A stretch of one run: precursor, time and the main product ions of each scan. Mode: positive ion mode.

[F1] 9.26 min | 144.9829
strong (>30%): 144.9799
medium (5-30%): 105.9223 121.9437 121.9689

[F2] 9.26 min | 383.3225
strong (>30%): 95.0853 118.0757 157.1036 160.1150 163.1413 171.1429 189.1652 228.1678 248.2455 313.3343 355.2273 361.1704 365.2761 381.1445 381.2064

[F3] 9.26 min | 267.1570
strong (>30%): 161.0770 165.0921 167.1079 175.0995 249.1396

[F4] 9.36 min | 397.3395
strong (>30%): 397.3448
medium (5-30%): 85.0976 90.0639 111.1115 123.1120 161.0675 161.0910 163.1119 173.1342 175.0916 188.1451 189.0116 215.1816 217.1514 227.1625 261.2516 395.2479 395.3575

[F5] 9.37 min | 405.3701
strong (>30%): 163.0692 405.3677
medium (5-30%): 111.1205 138.1692 147.1221 195.1366 198.1773 209.1123 213.1781 216.8573 217.1927 223.1957 267.1732 279.1925 315.0577 337.1219 337.2960 348.2013

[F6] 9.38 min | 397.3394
strong (>30%): 395.3645 397.3389
medium (5-30%): 133.0978 134.1019 137.1236 157.0904 159.1123 163.1131 163.1553 175.0775 177.1184 189.1257 195.2109 199.1456 229.1973 321.1733 337.1203 395.0351

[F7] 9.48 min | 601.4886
strong (>30%): 319.2257 601.4852
medium (5-30%): 221.1743 227.1985 279.2354 309.2580 327.2549 329.2780 346.2525 365.1026 365.1312 397.3212 414.3554 488.4058 534.4026 567.4637 599.3607 599.4813

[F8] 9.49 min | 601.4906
strong (>30%): 601.4843
medium (5-30%): 185.1029 211.1511 227.1787 227.1995 233.1399 263.2221 284.2658 297.2503 319.1966 321.2745 365.1401 389.2586 435.3807 447.4332 563.4742 598.5175 599.4634

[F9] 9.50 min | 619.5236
strong (>30%): 323.2878 601.5290 617.5162
medium (5-30%): 109.0909 111.0822 243.1935 265.2572 269.2174 275.1978 303.2285 321.2700 337.2652 339.2799 379.3268 423.2915 537.5051 603.5272 617.4663

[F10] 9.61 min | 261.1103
strong (>30%): 146.9345

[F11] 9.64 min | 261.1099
strong (>30%): 261.1117
medium (5-30%): 187.1071
weak (<5%): 160.0753

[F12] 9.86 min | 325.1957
strong (>30%): 325.1979
medium (5-30%): 233.8831 263.1285 269.1406

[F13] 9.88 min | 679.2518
strong (>30%): 337.0995 365.1347
medium (5-30%): 338.1095 366.1429
weak (<5%): 339.1059 365.0505 366.0505 367.1312 676.4947

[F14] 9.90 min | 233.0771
strong (>30%): 233.0772
weak (<5%): 165.1054 188.0877

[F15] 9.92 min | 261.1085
strong (>30%): 261.1071
weak (<5%): 138.0848 189.0745 202.0943 219.1514 220.1610 257.2377

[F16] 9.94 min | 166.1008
strong (>30%): 124.0858 166.0985
medium (5-30%): 107.0616 120.9676 148.0639 148.0842
weak (<5%): 125.0752

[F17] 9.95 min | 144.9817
strong (>30%): 121.9672
medium (5-30%): 94.9442 116.9441 116.9763 118.9436 119.9764 122.9471 132.9671 133.9821
weak (<5%): 103.9417

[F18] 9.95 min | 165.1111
strong (>30%): 121.0720 124.0732 147.0654

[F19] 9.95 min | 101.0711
strong (>30%): 101.0464 101.0720
medium (5-30%): 100.5101
weak (<5%): 101.3216

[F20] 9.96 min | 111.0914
strong (>30%): 87.0077 99.0107 100.0142 109.0197 111.0912
medium (5-30%): 88.9912 97.0131 97.9556 98.9620 98.9951 99.9533 103.1068

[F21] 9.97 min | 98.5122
strong (>30%): 74.9252 86.9964 90.9469 96.0127 97.0112

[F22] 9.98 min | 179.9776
strong (>30%): 98.9412 129.9602 129.9770 139.9618 141.9687 154.9908 157.9750
medium (5-30%): 86.9354 87.9220 105.0007 115.9808 125.9867 141.9490 158.9537 159.9666 172.9695 175.9700

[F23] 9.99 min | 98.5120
strong (>30%): 86.9988 89.9237 90.9468

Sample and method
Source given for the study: environmental samples
MS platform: maXis
Method: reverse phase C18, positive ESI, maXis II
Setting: semi-arid steppe facility
Material: soil swab near human cadaver
Treatment: cadaver decomposition
Title: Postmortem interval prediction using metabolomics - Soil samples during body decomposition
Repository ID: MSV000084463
